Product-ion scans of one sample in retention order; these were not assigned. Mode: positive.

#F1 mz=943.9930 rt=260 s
161.062:17
255.049:16
331.112:16
333.145:15
455.225:17
471.229:16
471.740:13
477.136:13
504.125:17
530.048:14
569.718:15
734.279:17
834.488:20
855.967:17
870.489:17
875.980:17
905.201:16
943.997:100

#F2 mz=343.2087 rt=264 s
163.082:17
165.083:14
190.038:13
198.072:22
201.051:21
201.113:8
212.235:10
225.138:10
240.234:12
242.213:11
243.101:15
253.195:9
292.083:14
309.195:12
311.159:16
327.218:15
341.263:16
343.208:100

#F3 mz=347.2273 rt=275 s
113.059:100
178.090:20
193.128:27
196.182:22
221.013:26
273.088:16
283.097:18
287.135:17
287.198:36
288.199:20
290.907:19
313.203:18
329.871:28
331.180:17
336.885:19
340.083:21
345.278:19
347.230:19

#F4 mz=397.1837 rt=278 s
128.032:10
181.068:9
191.075:15
242.989:11
251.020:8
296.192:10
307.274:11
311.147:9
316.837:11
318.306:9
323.844:10
356.875:8
357.119:8
365.274:17
381.236:10
388.846:14
395.228:11
397.182:100

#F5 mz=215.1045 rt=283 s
101.054:30
157.024:35
174.999:17
178.098:14
191.025:19
191.976:25
198.964:26
199.133:24
203.093:36
203.115:21
209.058:19
215.107:100

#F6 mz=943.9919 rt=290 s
193.084:15
337.097:12
349.137:12
400.194:13
415.979:14
444.175:18
469.213:13
482.484:22
561.335:15
626.724:27
684.832:13
768.753:15
808.638:16
822.589:15
845.519:19
921.077:17
923.127:14
943.989:100

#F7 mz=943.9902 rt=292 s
293.115:8
348.077:16
370.171:8
379.198:14
559.298:11
596.175:13
599.281:12
614.317:10
698.132:13
712.688:9
742.402:13
839.495:10
849.095:9
880.164:9
890.968:13
914.988:11
926.851:8
943.991:100

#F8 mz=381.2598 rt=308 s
171.805:34
227.126:34
245.073:47
255.090:31
275.079:58
283.013:37
323.156:29
323.389:41
331.163:39
334.899:51
339.900:61
351.070:42
361.164:47
363.374:37
379.202:29
379.272:42
381.260:100

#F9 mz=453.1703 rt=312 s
115.110:17
143.084:19
216.122:23
221.143:25
233.850:19
234.908:26
294.847:21
300.147:20
323.102:26
332.843:24
386.015:19
409.264:17
431.258:20
435.296:17
437.305:18
438.401:21
451.329:17
453.173:100

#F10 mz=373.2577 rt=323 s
109.103:22
118.075:22
137.139:17
213.161:17
214.168:17
229.145:19
249.064:16
268.267:100
268.787:17
269.263:32
272.088:17
277.128:19
285.175:20
337.258:25
340.212:25
358.856:17
371.179:27
371.275:16

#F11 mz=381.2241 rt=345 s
325.348:25
345.105:18
345.164:18
346.156:17
363.827:24
364.363:17
365.139:13
371.817:6
375.710:14
379.207:17
379.242:14
381.227:100

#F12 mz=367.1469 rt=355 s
84.031:57
91.052:76
249.219:71
269.180:50
273.148:45
286.131:74
304.983:55
306.208:55
311.152:69
330.074:100
350.180:71
350.859:55
353.209:71
364.674:67
365.137:71
365.226:98
365.253:79
367.151:48

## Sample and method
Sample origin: Homo sapiens
Acquired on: maXis
Study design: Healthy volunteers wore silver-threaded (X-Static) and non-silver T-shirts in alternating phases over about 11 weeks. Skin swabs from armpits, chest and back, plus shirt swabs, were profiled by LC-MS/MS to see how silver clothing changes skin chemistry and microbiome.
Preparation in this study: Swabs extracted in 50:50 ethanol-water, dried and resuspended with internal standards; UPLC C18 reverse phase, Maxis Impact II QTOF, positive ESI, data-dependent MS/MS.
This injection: method: reverse phase C18, positive ESI, Maxis Impact II; material: skin swab, upper back; time: Week 7; clinical group: healthy
Dataset: Lululemon clothes study
Keywords: clothes, beauty
